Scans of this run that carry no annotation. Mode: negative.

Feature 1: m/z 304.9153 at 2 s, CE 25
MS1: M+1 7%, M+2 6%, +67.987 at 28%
[146.961/173, 174.956/999]

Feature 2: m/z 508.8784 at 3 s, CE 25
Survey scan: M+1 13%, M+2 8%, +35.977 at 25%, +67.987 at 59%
[174.956/411, 304.915/999]

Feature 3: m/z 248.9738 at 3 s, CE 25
[112.985/999, 180.912/266, 180.924/84, 248.974/928]

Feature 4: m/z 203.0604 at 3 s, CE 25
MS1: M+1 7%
[114.938/82, 118.966/86, 158.997/47, 161.013/999, 203.061/224]

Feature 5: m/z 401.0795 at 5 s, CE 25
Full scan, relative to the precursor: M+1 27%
[96.092/75, 112.985/518, 116.037/73, 154.187/89, 174.957/175, 264.875/165, 264.939/93, 313.099/452, 331.110/999, 350.871/78, 357.089/717, 395.026/90]

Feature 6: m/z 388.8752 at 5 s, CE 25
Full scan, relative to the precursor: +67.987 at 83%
[82.866/52, 166.834/59, 174.956/999, 184.897/62, 184.950/66, 252.912/82, 276.899/93, 374.303/62]

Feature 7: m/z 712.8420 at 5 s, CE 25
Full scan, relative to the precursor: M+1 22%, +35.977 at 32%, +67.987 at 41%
[112.985/257, 172.900/73, 174.956/200, 176.902/76, 184.809/85, 280.767/69, 304.915/999, 350.409/87, 372.904/156, 621.615/92]

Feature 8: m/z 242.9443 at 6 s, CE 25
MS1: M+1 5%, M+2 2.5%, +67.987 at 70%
[146.961/283, 174.956/999]

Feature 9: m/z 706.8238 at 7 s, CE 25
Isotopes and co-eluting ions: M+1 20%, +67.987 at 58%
[112.985/286, 174.956/291, 288.937/136, 304.915/999, 434.876/779, 473.414/131, 528.549/110]

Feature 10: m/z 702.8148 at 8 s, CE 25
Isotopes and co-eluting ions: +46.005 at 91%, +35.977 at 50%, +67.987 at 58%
[112.985/999, 215.023/500, 226.964/410, 278.916/432, 294.888/460, 304.915/816, 430.864/506, 634.456/334, 666.685/348]

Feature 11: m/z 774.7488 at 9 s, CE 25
[112.985/727, 174.955/293, 235.997/271, 301.745/254, 304.916/617, 434.871/999, 688.628/253, 745.763/291]

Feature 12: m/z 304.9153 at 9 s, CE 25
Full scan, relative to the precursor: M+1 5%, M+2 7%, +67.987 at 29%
[146.961/174, 174.956/999]

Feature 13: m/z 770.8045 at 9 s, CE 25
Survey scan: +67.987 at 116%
[112.985/999, 121.870/523, 147.864/613, 216.791/759, 304.915/673, 499.064/607]

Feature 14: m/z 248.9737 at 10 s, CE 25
[112.985/899, 180.909/236, 180.924/79, 248.974/999]

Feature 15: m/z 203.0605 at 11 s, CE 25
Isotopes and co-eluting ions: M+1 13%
[114.938/73, 118.966/85, 156.999/54, 158.997/43, 161.013/999, 203.061/229]

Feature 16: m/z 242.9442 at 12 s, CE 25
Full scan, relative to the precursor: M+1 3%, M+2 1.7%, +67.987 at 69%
[146.961/264, 174.956/999]

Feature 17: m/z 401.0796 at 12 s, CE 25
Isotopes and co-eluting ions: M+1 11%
[112.985/529, 174.956/150, 209.903/82, 213.828/273, 248.908/176, 255.854/75, 264.876/135, 264.939/136, 267.183/79, 313.099/512, 331.110/999, 357.090/669]

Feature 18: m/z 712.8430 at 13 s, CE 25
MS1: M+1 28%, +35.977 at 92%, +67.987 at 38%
[102.956/83, 112.985/246, 172.035/76, 174.956/140, 175.841/75, 278.918/91, 301.949/84, 304.915/999, 372.905/207, 440.831/77]

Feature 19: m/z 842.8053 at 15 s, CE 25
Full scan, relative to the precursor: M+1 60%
[112.985/636, 165.142/355, 235.107/350, 304.917/440, 322.831/312, 434.875/999, 507.289/327]

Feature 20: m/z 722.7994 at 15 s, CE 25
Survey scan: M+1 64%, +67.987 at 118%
[112.985/499, 129.975/232, 174.956/340, 175.116/276, 213.970/305, 213.990/555, 301.906/310, 304.915/999, 382.872/299]

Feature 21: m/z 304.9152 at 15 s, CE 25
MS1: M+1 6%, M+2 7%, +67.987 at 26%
[146.961/175, 174.956/999]

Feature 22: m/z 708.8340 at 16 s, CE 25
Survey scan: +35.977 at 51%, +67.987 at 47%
[88.081/334, 112.985/999, 120.048/334, 131.137/357, 138.016/332, 174.956/376, 216.985/517, 300.908/394, 688.413/389]

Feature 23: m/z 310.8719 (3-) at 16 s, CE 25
[174.956/999, 242.944/95, 282.880/41]

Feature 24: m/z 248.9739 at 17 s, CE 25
[112.985/978, 180.912/225, 180.924/100, 180.973/39, 248.974/999]

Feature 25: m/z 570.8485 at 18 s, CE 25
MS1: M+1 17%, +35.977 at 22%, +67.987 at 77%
[174.956/354, 213.773/165, 281.874/62, 288.939/61, 298.887/62, 304.915/999, 336.368/54, 434.877/351, 434.973/63]

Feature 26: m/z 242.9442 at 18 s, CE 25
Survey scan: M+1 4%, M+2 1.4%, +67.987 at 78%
[146.961/256, 174.956/999]

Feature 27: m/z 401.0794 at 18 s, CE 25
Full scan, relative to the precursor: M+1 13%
[112.985/652, 174.956/202, 221.196/87, 248.906/170, 264.874/132, 264.938/142, 313.098/565, 331.110/999, 357.088/910]

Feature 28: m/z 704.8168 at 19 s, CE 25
[95.897/319, 112.985/999, 156.126/341, 174.955/481, 191.212/295, 214.001/736, 223.743/288, 304.914/576, 339.392/338, 517.339/428, 650.094/367]

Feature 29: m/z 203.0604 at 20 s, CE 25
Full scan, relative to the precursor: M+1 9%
[114.938/85, 118.966/94, 161.013/999, 203.060/255]

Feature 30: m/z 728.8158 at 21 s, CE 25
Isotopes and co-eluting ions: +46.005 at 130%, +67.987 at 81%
[86.936/215, 102.956/337, 112.985/721, 174.956/506, 216.785/232, 227.870/273, 242.943/280, 304.916/999, 546.881/271, 634.101/265]

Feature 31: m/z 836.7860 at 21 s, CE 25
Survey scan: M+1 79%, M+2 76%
[102.957/476, 112.985/733, 195.841/471, 276.330/453, 304.915/999, 564.828/518]

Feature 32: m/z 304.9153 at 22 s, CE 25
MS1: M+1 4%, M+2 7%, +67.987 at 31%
[146.961/173, 174.956/999]

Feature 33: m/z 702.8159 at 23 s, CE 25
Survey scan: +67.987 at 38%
[82.964/284, 102.956/259, 112.985/832, 278.915/379, 280.889/271, 294.888/637, 304.914/999, 592.955/312]

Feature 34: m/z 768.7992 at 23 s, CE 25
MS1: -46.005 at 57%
[81.004/407, 112.985/999, 174.956/478, 203.244/398, 214.890/426, 215.078/878, 215.098/555, 304.915/895, 340.782/416, 434.878/501, 502.427/432, 559.297/492]

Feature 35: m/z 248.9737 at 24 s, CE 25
[112.985/846, 180.912/166, 180.923/92, 248.974/999]

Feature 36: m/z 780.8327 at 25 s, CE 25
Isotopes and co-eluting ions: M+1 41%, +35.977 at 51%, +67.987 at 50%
[112.985/264, 167.840/165, 175.187/169, 214.954/377, 303.957/189, 304.916/999, 372.903/308, 508.827/240, 554.275/186, 707.519/199]

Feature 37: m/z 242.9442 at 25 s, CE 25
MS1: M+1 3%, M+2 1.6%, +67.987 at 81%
[146.961/258, 174.956/999]

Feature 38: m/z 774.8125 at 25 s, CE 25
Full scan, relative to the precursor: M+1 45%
[102.956/321, 112.985/435, 214.036/572, 214.058/605, 286.744/292, 301.945/352, 304.916/786, 380.098/338, 434.873/999, 549.832/268]

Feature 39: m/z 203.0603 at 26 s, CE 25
[114.938/71, 118.966/82, 156.999/46, 161.013/999, 203.060/233]

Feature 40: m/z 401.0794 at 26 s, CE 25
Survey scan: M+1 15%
[112.985/453, 174.956/81, 248.908/151, 264.878/97, 264.939/95, 313.100/486, 331.110/999, 357.090/756]

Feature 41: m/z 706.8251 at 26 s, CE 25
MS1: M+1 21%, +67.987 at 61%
[100.100/122, 112.985/390, 122.069/138, 174.955/269, 177.048/125, 258.732/154, 304.914/953, 381.033/140, 434.874/999]

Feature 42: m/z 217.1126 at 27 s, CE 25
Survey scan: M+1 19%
[87.008/164, 96.959/139, 97.995/58, 127.870/248, 133.017/99, 146.961/353, 148.937/62, 148.948/153, 148.957/226, 159.860/286, 170.883/82, 175.065/999, 200.879/60, 215.106/110, 217.112/223]

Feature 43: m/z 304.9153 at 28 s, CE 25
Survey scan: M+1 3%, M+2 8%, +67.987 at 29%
[146.961/174, 174.956/999]

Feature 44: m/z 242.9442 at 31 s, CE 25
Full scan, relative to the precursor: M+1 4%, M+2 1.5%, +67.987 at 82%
[146.961/254, 174.956/999]

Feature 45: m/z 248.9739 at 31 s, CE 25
[112.985/936, 180.912/212, 180.924/108, 248.974/999]

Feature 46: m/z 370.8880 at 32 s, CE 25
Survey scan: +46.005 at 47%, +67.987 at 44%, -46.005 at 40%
[166.924/999, 174.956/406, 214.261/259, 218.985/137, 223.130/143, 234.914/266, 258.891/150, 301.909/205]

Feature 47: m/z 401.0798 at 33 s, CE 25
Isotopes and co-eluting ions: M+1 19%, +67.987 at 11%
[103.856/78, 112.985/408, 174.956/161, 248.908/134, 264.875/149, 264.941/141, 295.695/81, 304.878/94, 313.099/460, 331.110/999, 333.005/124, 357.089/719, 363.105/89]

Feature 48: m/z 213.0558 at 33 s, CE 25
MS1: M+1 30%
[82.953/77, 91.898/56, 167.791/65, 168.939/78, 213.056/999]

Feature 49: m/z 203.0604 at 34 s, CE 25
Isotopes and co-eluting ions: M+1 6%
[114.938/75, 118.966/111, 156.999/47, 158.997/48, 161.013/999, 203.060/222]

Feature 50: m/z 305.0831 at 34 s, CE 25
[146.961/180, 174.956/999, 305.083/97]

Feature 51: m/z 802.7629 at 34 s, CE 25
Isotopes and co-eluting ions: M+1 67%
[112.985/999, 139.093/608, 178.070/593, 301.710/619, 301.898/576, 370.869/532, 562.577/687]

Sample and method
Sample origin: Homo sapiens
Mass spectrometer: ABI Sciex 6600 TripleTOF
Run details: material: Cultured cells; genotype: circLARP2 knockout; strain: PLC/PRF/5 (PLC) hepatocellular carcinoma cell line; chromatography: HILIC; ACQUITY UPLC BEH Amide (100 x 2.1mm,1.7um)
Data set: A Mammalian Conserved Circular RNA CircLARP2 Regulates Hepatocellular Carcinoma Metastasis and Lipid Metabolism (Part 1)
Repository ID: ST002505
